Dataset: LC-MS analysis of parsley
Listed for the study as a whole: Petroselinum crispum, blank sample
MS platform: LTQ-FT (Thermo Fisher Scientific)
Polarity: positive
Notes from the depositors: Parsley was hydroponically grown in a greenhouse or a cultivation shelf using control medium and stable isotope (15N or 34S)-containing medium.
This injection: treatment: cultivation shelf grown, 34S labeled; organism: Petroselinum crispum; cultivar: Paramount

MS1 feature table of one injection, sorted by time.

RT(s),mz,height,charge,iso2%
644,292.8461,1.1e5,-,-
644,510.7857,1.1e5,1,29
644,794.6196,1.0e5,1,72
644,610.7214,8.1e4,-,-
644,594.7476,7.8e4,-,-
644,678.7099,7.3e4,1,44
644,442.7976,7.1e4,1,24
644,694.6840,6.9e4,1,48
644,426.8238,6.8e4,-,-
644,878.5829,6.8e4,1,71
644,358.8359,4.8e4,-,-
644,762.6720,4.6e4,-,-
644,778.6464,4.4e4,1,57
644,342.8620,4.3e4,-,-
644,546.7300,3.9e4,-,-
644,274.8741,3.6e4,-,-
644,846.6348,3.2e4,-,-
644,596.7461,2.8e4,-,-
644,862.6084,2.7e4,-,-
644,962.5456,2.5e4,-,-
644,964.5448,2.1e4,-,-
644,848.6331,2.1e4,-,-
644,258.9003,1.9e4,-,-
644,764.6706,1.7e4,-,-
644,864.6076,1.7e4,1,18
644,462.7683,1.6e4,-,-
644,630.6926,1.5e4,-,-
647,206.8863,1.0e5,-,-
647,208.8845,1.9e4,-,-
649,718.6092,1.1e5,1,51
649,214.8385,5.2e4,-,-
649,802.5709,5.1e4,-,-
649,804.5696,3.8e4,-,-
649,618.6734,3.3e4,1,30
649,886.5344,3.2e4,-,-
649,602.6997,3.1e4,-,-
649,702.6357,2.4e4,-,-
649,686.6617,2.2e4,-,-
649,888.5332,1.8e4,-,-
649,786.5979,1.8e4,-,-
